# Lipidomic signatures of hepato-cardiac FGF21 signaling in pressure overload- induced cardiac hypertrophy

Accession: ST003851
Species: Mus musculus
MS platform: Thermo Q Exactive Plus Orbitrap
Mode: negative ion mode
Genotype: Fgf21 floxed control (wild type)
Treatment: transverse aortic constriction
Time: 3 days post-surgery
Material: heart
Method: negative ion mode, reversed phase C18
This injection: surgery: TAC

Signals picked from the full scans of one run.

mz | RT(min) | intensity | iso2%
790.7018 | 6.79 | 1.2e5 | -
259.9009 | 6.79 | 9.7e4 | -
217.0087 | 6.79 | 7.3e4 | -
215.8452 | 6.79 | 7.1e4 | -
187.1059 | 6.79 | 6.7e4 | -
832.4237 | 6.79 | 6.1e4 | -
433.0485 | 6.79 | 5.9e4 | -
559.0411 | 6.80 | 8.2e4 | -
161.9123 | 6.80 | 7.0e4 | -
201.8581 | 6.81 | 2.4e5 | -
198.8634 | 6.81 | 1.4e5 | -
339.2004 | 6.81 | 9.5e4 | -
939.4576 | 6.81 | 7.9e4 | -
619.0212 | 6.81 | 6.9e4 | -
647.0525 | 6.81 | 6.9e4 | -
810.5666 | 6.82 | 1.6e5 | -
659.0357 | 6.83 | 7.7e4 | -
555.0291 | 6.83 | 7.4e4 | -
202.8563 | 6.83 | 6.2e4 | -
655.0408 | 6.84 | 7.5e4 | -
627.0290 | 6.84 | 7.3e4 | -
791.7079 | 6.85 | 9.2e4 | -
595.0224 | 6.85 | 7.8e4 | -
411.0093 | 6.85 | 6.2e4 | -
493.0125 | 6.85 | 5.9e4 | -
221.0037 | 6.86 | 7.4e4 | -
780.5194 | 6.86 | 7.4e4 | -
381.0198 | 6.86 | 7.3e4 | -
170.9898 | 6.86 | 7.1e4 | -
481.3327 | 6.86 | 6.9e4 | -
593.0264 | 6.86 | 6.6e4 | -
527.0154 | 6.86 | 6.0e4 | -
581.0439 | 6.87 | 8.5e4 | -
297.1532 | 6.87 | 8.5e4 | -
860.5458 | 6.87 | 8.5e4 | -
281.0055 | 6.87 | 7.8e4 | -
249.0189 | 6.87 | 7.1e4 | -
619.0415 | 6.87 | 6.9e4 | -
543.0287 | 6.87 | 6.7e4 | -
453.0190 | 6.87 | 6.6e4 | -
703.0418 | 6.87 | 6.6e4 | -
555.0091 | 6.87 | 5.9e4 | -
231.9311 | 6.88 | 2.0e5 | -
539.0349 | 6.88 | 9.5e4 | -
483.0087 | 6.88 | 9.3e4 | -
597.0392 | 6.88 | 7.5e4 | -
182.9863 | 6.88 | 7.0e4 | -
467.0341 | 6.88 | 6.7e4 | -
202.9963 | 6.88 | 6.2e4 | -
575.0345 | 6.88 | 5.9e4 | -
631.0416 | 6.89 | 8.9e4 | -
363.0295 | 6.89 | 7.7e4 | -
285.0000 | 6.89 | 7.5e4 | -
589.0317 | 6.89 | 6.8e4 | -
240.9900 | 6.89 | 6.4e4 | -
377.0062 | 6.89 | 6.0e4 | -
187.9407 | 6.90 | 1.3e5 | -
349.0133 | 6.90 | 1.1e5 | -
463.0225 | 6.90 | 1.1e5 | -
509.0442 | 6.90 | 7.1e4 | -
479.0153 | 6.90 | 6.8e4 | -
311.1690 | 6.91 | 1.3e5 | -
427.0408 | 6.91 | 1.1e5 | -
641.0449 | 6.91 | 8.9e4 | -
331.0228 | 6.91 | 8.7e4 | -
571.0409 | 6.91 | 8.2e4 | -
633.0369 | 6.91 | 7.5e4 | -
755.0358 | 6.91 | 7.3e4 | -
499.0409 | 6.91 | 7.0e4 | -
591.0476 | 6.91 | 6.9e4 | -
531.0269 | 6.91 | 6.6e4 | -
573.0202 | 6.91 | 6.2e4 | -
331.0028 | 6.91 | 6.1e4 | -
830.5739 | 6.92 | 2.4e5 | -
904.5987 | 6.92 | 1.1e5 | -
473.0258 | 6.92 | 8.0e4 | -
187.0965 | 6.92 | 7.4e4 | -
697.0330 | 6.92 | 7.3e4 | -
489.0003 | 6.92 | 7.2e4 | -
317.0066 | 6.93 | 9.9e4 | -
513.0193 | 6.93 | 9.0e4 | -
204.9884 | 6.93 | 8.0e4 | -
865.4414 | 6.95 | 2.6e5 | -
796.5288 | 6.95 | 1.8e5 | -
976.4910 | 6.95 | 1.4e5 | -
495.0286 | 6.95 | 9.4e4 | -
477.0379 | 6.95 | 8.7e4 | -
657.0395 | 6.95 | 8.3e4 | -
413.0056 | 6.95 | 7.7e4 | -
830.4963 | 6.96 | 1.5e5 | -
421.0132 | 6.96 | 1.1e5 | -
761.8161 | 6.96 | 9.7e4 | -
914.5757 | 6.96 | 8.8e4 | -
697.0514 | 6.96 | 8.2e4 | -
763.1979 | 6.96 | 7.9e4 | -
285.0005 | 6.96 | 7.6e4 | -
299.0162 | 6.97 | 1.3e5 | -
212.9972 | 6.97 | 1.2e5 | -
399.0102 | 6.97 | 1.1e5 | -
252.9939 | 6.97 | 1.0e5 | -
531.0100 | 6.97 | 9.4e4 | -
669.0394 | 6.97 | 8.9e4 | -
565.0489 | 6.97 | 8.3e4 | -
417.0002 | 6.97 | 7.5e4 | -
597.0184 | 6.97 | 6.3e4 | -
975.4897 | 6.98 | 1.3e5 | -
561.0369 | 6.98 | 1.2e5 | -
913.4407 | 6.98 | 1.2e5 | -
293.1762 | 6.98 | 1.0e5 | -
267.0063 | 6.98 | 9.0e4 | -
683.0546 | 6.98 | 6.8e4 | -
645.0194 | 6.98 | 6.3e4 | -
679.0222 | 6.99 | 1.1e5 | -
356.9994 | 6.99 | 9.5e4 | -
569.0240 | 6.99 | 9.0e4 | -
347.0154 | 6.99 | 8.7e4 | -
449.0071 | 6.99 | 8.3e4 | -
625.0323 | 6.99 | 8.2e4 | -
715.0609 | 6.99 | 7.7e4 | -
493.0325 | 6.99 | 7.7e4 | -
170.9898 | 6.99 | 7.2e4 | -
284.9969 | 6.99 | 6.1e4 | -
541.0504 | 7.00 | 9.1e4 | -
505.0323 | 7.00 | 7.8e4 | -
208.9834 | 7.00 | 7.5e4 | -
665.0442 | 7.00 | 6.9e4 | -
216.9923 | 7.00 | 6.5e4 | -
823.5408 | 7.02 | 1.8e5 | -
940.5380 | 7.02 | 1.2e5 | -
519.0268 | 7.02 | 9.9e4 | -
605.0264 | 7.02 | 6.5e4 | -
523.0401 | 7.02 | 6.5e4 | -
226.9943 | 7.03 | 1.4e5 | -
413.0257 | 7.03 | 1.0e5 | -
331.0226 | 7.03 | 9.0e4 | -
747.5666 | 7.03 | 8.9e4 | -
433.0120 | 7.03 | 8.9e4 | -
180.9906 | 7.03 | 8.6e4 | -
162.9978 | 7.03 | 7.4e4 | -
252.9904 | 7.03 | 7.4e4 | -
637.0324 | 7.03 | 7.1e4 | -
179.0113 | 7.03 | 6.0e4 | -
595.0228 | 7.04 | 1.2e5 | -
212.9101 | 7.04 | 9.1e4 | -
559.0412 | 7.04 | 8.9e4 | -
305.0230 | 7.04 | 8.1e4 | -
427.0212 | 7.04 | 7.7e4 | -
531.0269 | 7.04 | 7.5e4 | -
176.9969 | 7.04 | 7.3e4 | -
623.0343 | 7.04 | 7.2e4 | -
231.0081 | 7.04 | 6.6e4 | -
204.9395 | 7.05 | 1.3e5 | -
806.5353 | 7.05 | 1.1e5 | -
317.0068 | 7.05 | 1.1e5 | -
308.9982 | 7.05 | 1.0e5 | -
235.0030 | 7.05 | 9.6e4 | -
365.0247 | 7.05 | 8.3e4 | -
555.0293 | 7.05 | 7.8e4 | -
195.0064 | 7.05 | 7.7e4 | -
329.0071 | 7.05 | 7.6e4 | -
307.0018 | 7.05 | 7.0e4 | -
491.0337 | 7.05 | 6.9e4 | -
249.0155 | 7.05 | 6.0e4 | -
339.2002 | 7.05 | 6.0e4 | -
186.9977 | 7.06 | 9.7e4 | -
661.0314 | 7.06 | 9.0e4 | -
313.0121 | 7.06 | 9.0e4 | -
234.9995 | 7.06 | 8.8e4 | -
563.0164 | 7.06 | 8.4e4 | -
561.0193 | 7.06 | 7.5e4 | -
397.0311 | 7.06 | 7.4e4 | -
577.0123 | 7.06 | 6.8e4 | -
249.0190 | 7.06 | 6.8e4 | -
647.0532 | 7.06 | 6.8e4 | -
587.0156 | 7.06 | 6.8e4 | -
220.9836 | 7.06 | 6.6e4 | -
335.0143 | 7.06 | 6.5e4 | -
543.0102 | 7.06 | 6.3e4 | -
521.0441 | 7.06 | 6.3e4 | -
194.9876 | 7.06 | 6.2e4 | -
1001.5066 | 7.07 | 1.2e5 | -
156.8935 | 7.07 | 9.4e4 | -
505.0123 | 7.07 | 9.3e4 | -
579.0280 | 7.07 | 8.3e4 | -
699.0673 | 7.07 | 6.9e4 | -
236.9958 | 7.07 | 6.8e4 | -
846.4395 | 7.07 | 6.7e4 | -
215.0129 | 7.07 | 6.1e4 | -
581.0443 | 7.07 | 6.1e4 | -
501.0000 | 7.07 | 5.9e4 | -
479.0338 | 7.08 | 9.7e4 | -
463.0228 | 7.08 | 9.0e4 | -
966.5538 | 7.08 | 8.3e4 | -
401.0061 | 7.08 | 8.2e4 | -
537.0184 | 7.08 | 7.9e4 | -
549.0382 | 7.08 | 7.9e4 | -
279.0066 | 7.08 | 7.3e4 | -
629.0614 | 7.08 | 6.7e4 | -
792.5544 | 7.10 | 1.3e5 | -
529.0307 | 7.10 | 1.0e5 | -
